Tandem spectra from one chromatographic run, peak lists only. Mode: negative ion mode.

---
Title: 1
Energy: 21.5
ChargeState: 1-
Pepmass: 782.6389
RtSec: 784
mz_array: [722.617]
intensity_array: [100]

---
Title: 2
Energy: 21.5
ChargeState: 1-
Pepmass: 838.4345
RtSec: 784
mz_array: [218.912, 279.234, 540.182, 778.385, 820.422, 833.990, 838.434]
intensity_array: [4, 8, 9, 30, 15, 5, 100]

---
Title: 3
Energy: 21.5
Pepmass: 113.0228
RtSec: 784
mz_array: [68.994]
intensity_array: [100]

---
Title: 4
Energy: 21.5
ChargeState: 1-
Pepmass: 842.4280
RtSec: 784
mz_array: [71.033, 71.039, 71.042, 272.331, 436.423, 551.641, 754.891, 824.261, 824.410, 842.427]
intensity_array: [3, 9, 5, 2, 2, 3, 3, 3, 14, 100]

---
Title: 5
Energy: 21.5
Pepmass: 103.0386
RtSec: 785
mz_array: [57.033, 59.012, 59.049, 100.925, 103.039]
intensity_array: [100, 9, 34, 19, 35]

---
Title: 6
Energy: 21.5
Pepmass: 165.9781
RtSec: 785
mz_array: [66.671, 70.147, 88.483, 100.460, 151.750, 154.406, 165.978]
intensity_array: [3, 25, 3, 3, 3, 3, 100]

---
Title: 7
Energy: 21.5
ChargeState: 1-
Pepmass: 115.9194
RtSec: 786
mz_array: [99.924, 115.919]
intensity_array: [11, 100]

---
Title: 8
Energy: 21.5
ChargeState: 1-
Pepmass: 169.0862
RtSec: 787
mz_array: [51.032, 71.049, 97.065, 125.060, 125.096, 126.099, 169.086]
intensity_array: [4, 9, 12, 12, 100, 6, 45]

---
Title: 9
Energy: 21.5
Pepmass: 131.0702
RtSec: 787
mz_array: [62.065, 85.064, 87.039, 87.044, 99.924, 113.925, 120.900, 131.070]
intensity_array: [7, 16, 7, 38, 17, 100, 7, 42]

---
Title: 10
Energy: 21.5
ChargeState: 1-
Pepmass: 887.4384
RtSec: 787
mz_array: [151.924, 158.975, 173.797, 193.894, 214.047, 219.069, 270.966, 476.274, 533.198, 535.213, 553.226, 573.075, 579.202, 668.797, 717.246, 738.510, 795.429, 887.434]
intensity_array: [5, 5, 4, 5, 10, 11, 9, 7, 13, 38, 6, 5, 100, 5, 5, 7, 43, 8]

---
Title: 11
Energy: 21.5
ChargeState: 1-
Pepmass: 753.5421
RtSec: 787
mz_array: [74.058, 78.957, 125.095, 152.995, 178.208, 241.219, 276.960, 279.231, 288.293, 377.210, 395.221, 413.714, 424.284, 666.511, 666.595, 753.542]
intensity_array: [6, 8, 6, 11, 3, 17, 4, 4, 9, 56, 10, 4, 15, 100, 2, 31]

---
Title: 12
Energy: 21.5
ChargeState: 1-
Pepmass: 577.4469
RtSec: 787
mz_array: [71.036, 71.041, 71.045, 99.007, 101.059, 205.108, 225.150, 369.301, 457.133, 517.841]
intensity_array: [16, 16, 8, 78, 88, 5, 11, 100, 6, 6]

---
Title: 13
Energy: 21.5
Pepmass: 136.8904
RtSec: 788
mz_array: [81.052, 93.033, 136.891]
intensity_array: [3, 30, 100]

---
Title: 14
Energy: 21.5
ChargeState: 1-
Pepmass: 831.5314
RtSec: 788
mz_array: [572.920, 574.771, 831.531]
intensity_array: [2, 2, 100]

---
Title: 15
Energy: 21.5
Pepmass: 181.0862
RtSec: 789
mz_array: [67.066, 126.860, 136.982, 137.060, 139.075, 181.086]
intensity_array: [15, 17, 61, 28, 51, 100]

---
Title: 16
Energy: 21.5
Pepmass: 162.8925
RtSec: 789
mz_array: [56.083, 71.039, 71.043, 98.037, 118.991, 119.049, 162.892]
intensity_array: [3, 13, 8, 3, 13, 10, 100]

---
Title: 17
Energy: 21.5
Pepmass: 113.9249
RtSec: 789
mz_array: [68.994, 69.998, 97.930, 105.088, 113.925]
intensity_array: [35, 31, 11, 2, 100]

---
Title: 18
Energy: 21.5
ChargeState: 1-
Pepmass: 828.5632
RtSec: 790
mz_array: [68.994, 92.059, 92.066, 112.984, 241.012, 241.218, 279.232, 280.236, 288.293, 377.210, 539.261, 768.546, 828.563]
intensity_array: [1, 2, 6, 6, 4, 1, 1, 2, 2, 4, 4, 2, 100]

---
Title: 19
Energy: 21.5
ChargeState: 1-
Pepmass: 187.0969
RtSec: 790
mz_array: [87.879, 99.924, 125.059, 125.096, 142.897, 143.070, 143.897, 158.892, 159.893, 187.097]
intensity_array: [2, 2, 3, 48, 8, 3, 9, 12, 13, 100]

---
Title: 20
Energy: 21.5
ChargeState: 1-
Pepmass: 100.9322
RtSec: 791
mz_array: [83.930, 100.932]
intensity_array: [1, 100]

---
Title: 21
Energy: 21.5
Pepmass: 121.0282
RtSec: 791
mz_array: [55.135, 55.502, 59.263, 60.561, 70.672, 105.164, 106.085, 121.028]
intensity_array: [4, 3, 3, 3, 20, 4, 4, 100]

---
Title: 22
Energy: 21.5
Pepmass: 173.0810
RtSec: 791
mz_array: [56.081, 57.033, 59.012, 111.080, 115.920, 116.927, 127.112, 129.091, 173.081]
intensity_array: [3, 4, 9, 54, 5, 6, 4, 5, 100]

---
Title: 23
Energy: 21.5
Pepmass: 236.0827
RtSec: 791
mz_array: [71.036, 71.041, 71.044, 91.930, 103.919, 135.993, 174.009, 176.024, 178.040, 194.036, 216.002, 236.083]
intensity_array: [29, 29, 24, 30, 31, 15, 31, 76, 100, 13, 14, 26]

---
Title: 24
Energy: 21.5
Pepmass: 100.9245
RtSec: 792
mz_array: [69.910, 83.929, 100.925]
intensity_array: [24, 3, 100]

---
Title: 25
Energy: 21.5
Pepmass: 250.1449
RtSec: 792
mz_array: [53.066, 58.211, 58.748, 70.122, 75.652, 87.248, 104.728, 250.145]
intensity_array: [2, 2, 2, 14, 2, 1, 2, 100]

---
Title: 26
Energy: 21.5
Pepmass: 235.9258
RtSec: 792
mz_array: [91.930, 103.919, 169.072, 174.009, 176.024, 178.040]
intensity_array: [21, 14, 16, 27, 98, 100]

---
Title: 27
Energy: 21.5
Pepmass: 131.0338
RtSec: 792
mz_array: [85.064, 87.044, 99.924, 113.925, 131.034]
intensity_array: [15, 37, 17, 100, 19]

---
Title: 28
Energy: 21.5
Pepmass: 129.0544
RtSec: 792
mz_array: [85.028, 99.924, 101.023, 129.054]
intensity_array: [100, 90, 41, 60]

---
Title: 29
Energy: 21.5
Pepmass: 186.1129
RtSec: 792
mz_array: [125.096, 142.897, 158.892, 169.086, 186.113]
intensity_array: [62, 10, 20, 5, 100]

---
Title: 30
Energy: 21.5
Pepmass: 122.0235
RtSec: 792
mz_array: [79.937, 94.029, 122.024]
intensity_array: [7, 39, 100]

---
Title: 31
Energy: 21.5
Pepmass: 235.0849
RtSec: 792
mz_array: [90.932, 102.932, 103.919, 106.927, 128.984, 145.016, 146.959, 173.011, 208.159]
intensity_array: [52, 28, 33, 41, 36, 100, 42, 46, 22]

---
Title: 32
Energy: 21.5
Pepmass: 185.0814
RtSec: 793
mz_array: [71.033, 71.038, 71.042, 71.045, 89.871, 123.080, 125.096, 140.899, 141.091, 154.165, 156.894, 170.909, 185.082]
intensity_array: [12, 32, 16, 13, 11, 14, 27, 82, 84, 9, 100, 9, 60]

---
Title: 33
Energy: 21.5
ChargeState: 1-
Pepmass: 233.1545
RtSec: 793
mz_array: [63.047, 159.063, 223.205, 233.154]
intensity_array: [1, 1, 1, 100]

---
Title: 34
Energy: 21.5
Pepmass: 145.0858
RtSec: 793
mz_array: [83.049, 99.080, 99.925, 100.932, 101.059, 101.932, 115.919, 116.920, 116.927, 145.086]
intensity_array: [4, 3, 3, 40, 5, 5, 100, 10, 3, 4]

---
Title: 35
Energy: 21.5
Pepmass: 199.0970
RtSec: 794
mz_array: [96.925, 155.107, 156.893, 166.890, 176.804, 180.923, 199.096]
intensity_array: [27, 79, 42, 27, 20, 15, 100]

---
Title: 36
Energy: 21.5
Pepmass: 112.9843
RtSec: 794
mz_array: [68.994, 112.984]
intensity_array: [100, 10]

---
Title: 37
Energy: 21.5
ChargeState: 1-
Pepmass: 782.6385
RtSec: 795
mz_array: [722.617]
intensity_array: [100]

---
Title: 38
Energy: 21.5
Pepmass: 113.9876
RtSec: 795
mz_array: [59.895, 68.994, 69.998, 70.028, 97.930, 113.987]
intensity_array: [4, 100, 99, 5, 41, 21]

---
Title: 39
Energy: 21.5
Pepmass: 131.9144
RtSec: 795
mz_array: [99.924, 100.932, 115.919]
intensity_array: [4, 8, 100]

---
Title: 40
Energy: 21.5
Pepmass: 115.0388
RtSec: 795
mz_array: [68.994, 97.930, 99.924]
intensity_array: [13, 10, 100]

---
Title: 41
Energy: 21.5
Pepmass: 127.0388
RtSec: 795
mz_array: [83.049, 88.566, 97.266, 123.241]
intensity_array: [100, 28, 78, 27]

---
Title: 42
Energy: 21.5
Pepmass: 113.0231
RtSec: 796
mz_array: [68.994]
intensity_array: [100]

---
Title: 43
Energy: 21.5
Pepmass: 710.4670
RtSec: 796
mz_array: [100.932, 101.892, 113.925, 115.919, 147.918, 156.980, 158.975, 185.964, 293.127, 321.948]
intensity_array: [18, 2, 2, 41, 2, 8, 100, 2, 3, 2]

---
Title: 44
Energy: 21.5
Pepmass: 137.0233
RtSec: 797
mz_array: [75.894, 84.093, 93.033, 108.020, 137.023]
intensity_array: [10, 12, 100, 22, 88]

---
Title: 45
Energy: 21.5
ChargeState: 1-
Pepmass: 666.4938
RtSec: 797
mz_array: [68.994, 71.035, 71.040, 71.043, 112.984, 116.907, 152.995, 241.217, 288.293, 377.210, 395.222, 453.529]
intensity_array: [12, 4, 6, 4, 100, 2, 3, 6, 3, 12, 4, 3]

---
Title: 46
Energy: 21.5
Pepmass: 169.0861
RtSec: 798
mz_array: [51.967, 71.049, 83.049, 125.060, 125.096, 169.086]
intensity_array: [5, 6, 6, 13, 100, 44]

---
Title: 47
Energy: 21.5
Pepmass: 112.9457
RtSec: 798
mz_array: [68.994]
intensity_array: [100]

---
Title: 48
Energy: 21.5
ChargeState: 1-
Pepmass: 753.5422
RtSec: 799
mz_array: [74.055, 74.059, 78.958, 125.097, 152.995, 241.217, 288.293, 377.210, 395.221, 424.285, 666.510, 753.542]
intensity_array: [3, 4, 7, 2, 8, 16, 9, 53, 16, 13, 100, 30]

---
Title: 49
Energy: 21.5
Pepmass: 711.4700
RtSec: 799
mz_array: [100.932, 101.933, 115.919, 116.919, 116.926, 158.974, 159.975, 173.097, 220.215, 255.232, 277.218, 279.232, 452.277, 545.394]
intensity_array: [24, 5, 41, 12, 3, 100, 33, 3, 3, 8, 31, 8, 4, 3]

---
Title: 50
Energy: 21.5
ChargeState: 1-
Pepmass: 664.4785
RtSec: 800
mz_array: [68.994, 112.984]
intensity_array: [14, 100]

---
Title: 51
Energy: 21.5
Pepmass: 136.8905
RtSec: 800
mz_array: [50.534, 54.508, 70.354, 93.033, 97.266, 111.700, 136.891]
intensity_array: [4, 4, 4, 34, 14, 4, 100]

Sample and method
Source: Solanum lycopersicum
Mass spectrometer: Thermo Q Exactive Plus Orbitrap
Study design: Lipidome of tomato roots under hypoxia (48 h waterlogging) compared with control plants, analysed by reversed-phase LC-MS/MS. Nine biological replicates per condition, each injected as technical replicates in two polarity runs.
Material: roots
Strain: Moneymaker
Method: C30 reversed phase, negative mode
Treatment: control (no waterlogging)
Extract: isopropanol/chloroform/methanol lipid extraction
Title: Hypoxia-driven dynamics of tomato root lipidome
